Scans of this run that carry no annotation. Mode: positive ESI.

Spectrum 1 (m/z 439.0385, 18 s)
Top (70-100%) | 365.108
High (30-70%) | 96.922 203.054 277.089
Mid (10-30%) | 98.919 152.066 174.053 185.043 366.109 381.083
Low (0-10%) | 130.087 178.997

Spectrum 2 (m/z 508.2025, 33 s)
Top (70-100%) | 120.082 166.087
Mid (10-30%) | 121.085 150.059
Low (0-10%) | 131.049 149.061 167.091 247.125 279.103

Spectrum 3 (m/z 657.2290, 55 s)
Top (70-100%) | 188.071
High (30-70%) | 205.098
Mid (10-30%) | 189.074
Low (0-10%) | 146.060 159.092 206.101 291.087

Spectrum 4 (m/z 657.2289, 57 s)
Top (70-100%) | 188.071
High (30-70%) | 205.098
Mid (10-30%) | 189.075
Low (0-10%) | 146.060 206.101 291.085

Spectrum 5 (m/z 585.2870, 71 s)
Top (70-100%) | 261.145
High (30-70%) | 132.102
Mid (10-30%) | 244.119 262.148
Low (0-10%) | 86.097 130.050 198.112

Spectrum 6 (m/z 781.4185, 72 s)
Top (70-100%) | 261.145
Mid (10-30%) | 132.102 262.147
Low (0-10%) | 244.118

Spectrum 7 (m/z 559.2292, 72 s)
Top (70-100%) | 317.103
Mid (10-30%) | 261.147 299.093 318.103 335.113 559.232
Low (0-10%) | 132.105 176.025 204.015 271.097 272.078 289.106 290.092 300.085 336.115 428.134 430.190

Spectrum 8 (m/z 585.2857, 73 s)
Top (70-100%) | 261.145
High (30-70%) | 132.102
Mid (10-30%) | 244.118 262.148
Low (0-10%) | 86.097 130.049 198.113

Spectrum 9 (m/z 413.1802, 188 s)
Top (70-100%) | 413.180
Mid (10-30%) | 411.166
Low (0-10%) | 86.094 129.096 203.053 251.125

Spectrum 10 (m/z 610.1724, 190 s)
Top (70-100%) | 193.065
High (30-70%) | 322.107
Mid (10-30%) | 135.045 139.039 158.028 176.039 209.119 227.132 233.060 273.076 323.109 443.102
Low (0-10%) | 76.022 123.046 130.052 131.085 149.100 153.019 163.041 175.054 177.041 194.069 195.062 241.066 259.074 261.073 271.063 289.069 299.059 303.036 305.081 325.084 343.097 367.102 427.125 444.108

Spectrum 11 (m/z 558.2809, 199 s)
Top (70-100%) | 110.072 127.088
High (30-70%) | 175.090 195.088
Mid (10-30%) | 86.097 132.098 139.038 167.094 280.104 292.140 296.139 337.104
Low (0-10%) | 104.055 122.071 128.091 129.103 159.078 171.115 177.081 178.060 186.088 196.088 203.082 209.141 240.131 271.063 273.079 291.088 304.152 321.165 349.159 429.148 481.223 500.246 507.224 524.257

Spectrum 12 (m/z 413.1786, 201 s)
Top (70-100%) | 413.180
Low (0-10%) | 135.117 136.119 251.124 411.166

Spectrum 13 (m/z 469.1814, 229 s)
Top (70-100%) | 191.081
High (30-70%) | 304.055 307.130 325.142
Mid (10-30%) | 192.086 289.117 305.056
Low (0-10%) | 99.043 129.102 303.049 308.127 326.140 415.144 416.162 433.156 451.172 466.233

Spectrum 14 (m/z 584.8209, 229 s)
Top (70-100%) | 287.056
High (30-70%) | 288.059
Mid (10-30%) | 289.061
Low (0-10%) | 501.319 583.295 584.815

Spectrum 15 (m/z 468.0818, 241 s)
Top (70-100%) | 361.026 379.035
High (30-70%) | 287.054 308.029 309.035
Mid (10-30%) | 185.043 288.062 343.011 362.029 380.037
Low (0-10%) | 85.029 97.026 127.041 310.040 325.003 344.017 381.036 403.037

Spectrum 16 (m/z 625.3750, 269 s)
Top (70-100%) | 622.030
Mid (10-30%) | 540.006 623.032
Low (0-10%) | 477.992 558.016

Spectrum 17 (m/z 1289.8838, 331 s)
Top (70-100%) | 1289.886
High (30-70%) | 329.197
Mid (10-30%) | 104.054 120.080 171.149 492.252 593.301 1245.876 1246.210 1246.536 1246.868 1280.885
Low (0-10%) | 199.143 233.134 233.166 312.165 318.188 374.172 594.313 1199.170 1223.164 1223.521 1236.557 1245.538 1247.209 1251.846 1253.522 1257.209 1257.885 1264.240 1264.557 1280.228 1280.578 1281.224 1281.564 1283.544

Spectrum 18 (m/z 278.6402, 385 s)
Top (70-100%) | 125.001 184.075
High (30-70%) | 86.097
Mid (10-30%) | 98.985 104.106 112.990 128.985 172.955 180.959 190.963 198.970 216.980 240.099
Low (0-10%) | 118.918 136.932 146.996 161.010 162.948 166.062 179.022 181.026 185.077 228.980

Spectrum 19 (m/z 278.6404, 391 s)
Top (70-100%) | 184.074
High (30-70%) | 104.108 216.979
Mid (10-30%) | 112.991 125.000 131.003 136.932 149.014 154.943 162.946 172.954 180.960 190.965 198.969 228.978
Low (0-10%) | 79.054 86.098 93.071 118.921 139.032 163.015 166.063 167.023 167.048 185.079 192.958 199.975 210.971 217.988 240.101 258.044 273.005

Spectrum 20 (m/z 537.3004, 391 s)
Top (70-100%) | 481.234
High (30-70%) | 104.108
Mid (10-30%) | 146.982 335.260 482.238 500.314
Low (0-10%) | 86.097 184.074 240.099 317.179 335.189 437.211 471.184 501.320 537.295

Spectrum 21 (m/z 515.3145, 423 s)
Top (70-100%) | 459.249
Mid (10-30%) | 104.108 146.983 184.075 313.274 460.254
Low (0-10%) | 86.098 314.276 415.219 478.326

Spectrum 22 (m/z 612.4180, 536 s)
Top (70-100%) | 612.415
Low (0-10%) | 447.286

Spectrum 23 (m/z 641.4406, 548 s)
Top (70-100%) | 641.439
Low (0-10%) | 171.019 303.144 391.304 447.300

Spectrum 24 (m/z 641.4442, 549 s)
Top (70-100%) | 641.436
Low (0-10%) | 303.145 639.366

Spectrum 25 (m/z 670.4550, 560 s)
Top (70-100%) | 670.460
Mid (10-30%) | 575.500
Low (0-10%) | 95.087 175.130 263.242 447.299 505.346 573.488 576.517 622.019 667.405

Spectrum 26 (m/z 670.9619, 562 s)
Top (70-100%) | 670.963
High (30-70%) | 575.505
Mid (10-30%) | 447.292 573.495 576.513
Low (0-10%) | 574.488 577.522 669.459

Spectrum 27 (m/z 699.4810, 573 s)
Top (70-100%) | 699.477
Mid (10-30%) | 575.508 576.509
Low (0-10%) | 95.088 109.103 137.135 151.149 157.103 183.043 261.221 263.238 313.272 389.258 447.287 573.491 577.516 598.490 599.490 600.505 601.511 603.530 604.539

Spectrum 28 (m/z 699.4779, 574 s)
Top (70-100%) | 699.478
High (30-70%) | 575.506
Mid (10-30%) | 576.510 577.518
Low (0-10%) | 123.118 149.000 239.239 313.271 384.327 401.356 563.386 573.480 598.492 599.504 601.521 603.547 665.592

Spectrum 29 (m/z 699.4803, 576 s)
Top (70-100%) | 384.327
High (30-70%) | 401.353 665.601
Mid (10-30%) | 385.330 575.505 666.599 699.476
Low (0-10%) | 131.085 355.301 367.306 402.354 576.518 577.518 601.527

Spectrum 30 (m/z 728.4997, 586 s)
Top (70-100%) | 603.536 728.500
Mid (10-30%) | 183.042 337.107 599.508 600.506 601.518 604.540
Low (0-10%) | 148.998 149.132 155.010 184.075 245.230 263.241 267.265 337.273 341.308 447.291 602.527 605.537 725.499

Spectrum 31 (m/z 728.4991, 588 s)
Top (70-100%) | 603.536
High (30-70%) | 604.542 728.502
Mid (10-30%) | 183.043 599.503 600.506 601.524 605.546
Low (0-10%) | 95.086 109.103 123.117 137.134 148.999 149.134 155.013 161.133 263.239 267.272 337.108 337.276 341.303 577.524 602.531 725.506 726.514

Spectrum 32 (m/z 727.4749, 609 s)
Top (70-100%) | 603.538 727.473
High (30-70%) | 604.539
Mid (10-30%) | 263.238 341.306 599.501 601.517
Low (0-10%) | 87.044 95.088 105.068 109.105 123.119 148.997 155.014 183.044 245.229 267.268 337.269 577.514 598.490 600.511 602.532 603.440 605.499 605.543 626.514 704.471 704.969 724.498 725.503

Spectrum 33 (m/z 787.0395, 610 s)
Top (70-100%) | 184.074 787.043
Mid (10-30%) | 785.534
Low (0-10%) | 117.093 185.082 335.258 389.252 447.292 563.382 597.484 599.511 603.531 604.539 621.419 658.586 659.604 664.631 665.644 783.474 784.591

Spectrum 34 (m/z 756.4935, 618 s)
Top (70-100%) | 756.492
Mid (10-30%) | 184.073
Low (0-10%) | 149.001 200.123 313.278 335.259 417.248 475.286 533.331 573.487 574.500 575.520 597.504 598.496 619.467 627.524 628.534 629.523 630.559 733.979 753.527 754.541

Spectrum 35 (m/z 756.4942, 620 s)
Top (70-100%) | 756.493
Mid (10-30%) | 184.073 629.549
Low (0-10%) | 109.102 148.999 157.124 200.125 313.276 365.105 475.289 575.503 591.405 627.526 628.525 630.558 631.571 717.445 733.491 733.999 753.538 754.554

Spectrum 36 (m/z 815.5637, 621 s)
Top (70-100%) | 815.562
Low (0-10%) | 99.081 115.075 117.092 175.135 184.073 263.237 337.108 389.255 447.297 505.341 506.338 563.383 573.487 574.495 621.417 631.570 632.575 633.582 673.618 679.462 680.470 685.607 686.623 687.622 692.659 693.665 737.507 813.502

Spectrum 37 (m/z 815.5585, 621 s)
Top (70-100%) | 815.565
Low (0-10%) | 115.076 117.091 175.137 184.073 215.161 337.106 389.255 447.296 505.331 563.380 573.487 621.425 629.544 631.568 679.462 686.602 687.638 688.630 692.656 693.658 795.548 812.609 813.484 813.532

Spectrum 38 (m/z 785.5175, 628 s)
Top (70-100%) | 785.515
Mid (10-30%) | 184.074
Low (0-10%) | 337.171 417.249 533.332 603.535 604.540 649.416 650.427 657.582 659.598 660.594 762.512 763.020 765.495 783.443

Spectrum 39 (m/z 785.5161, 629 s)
Top (70-100%) | 785.514
Mid (10-30%) | 184.075
Low (0-10%) | 87.045 183.044 341.193 417.248 475.284 533.333 591.377 603.541 604.534 650.423 659.595 660.603 707.465 708.453 762.513 763.023

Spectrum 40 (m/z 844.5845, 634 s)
Top (70-100%) | 844.583
Low (0-10%) | 99.082 117.092 157.102 175.134 215.142 233.176 389.250 447.293 505.340 563.378 621.422 680.465 715.668 737.490 738.513 790.196 790.536 795.548

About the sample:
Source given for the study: food metagenome
Instrument: maXis
Study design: Global FoodOmics survey of metabolites in many fruits and vegetables, extracted with ethanol. Each run is a different food item, with no experimental treatment groups, plus blanks and a standard mix.
Preparation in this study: Standard ethanol extraction; C18 reversed-phase UHPLC; Bruker maXis Impact Q-TOF, positive polarity LC-MS/MS.
Material: bean
Extract: ethanol
Method: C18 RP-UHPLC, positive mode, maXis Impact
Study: GFOP - Food - Plate12 fruit vegetable
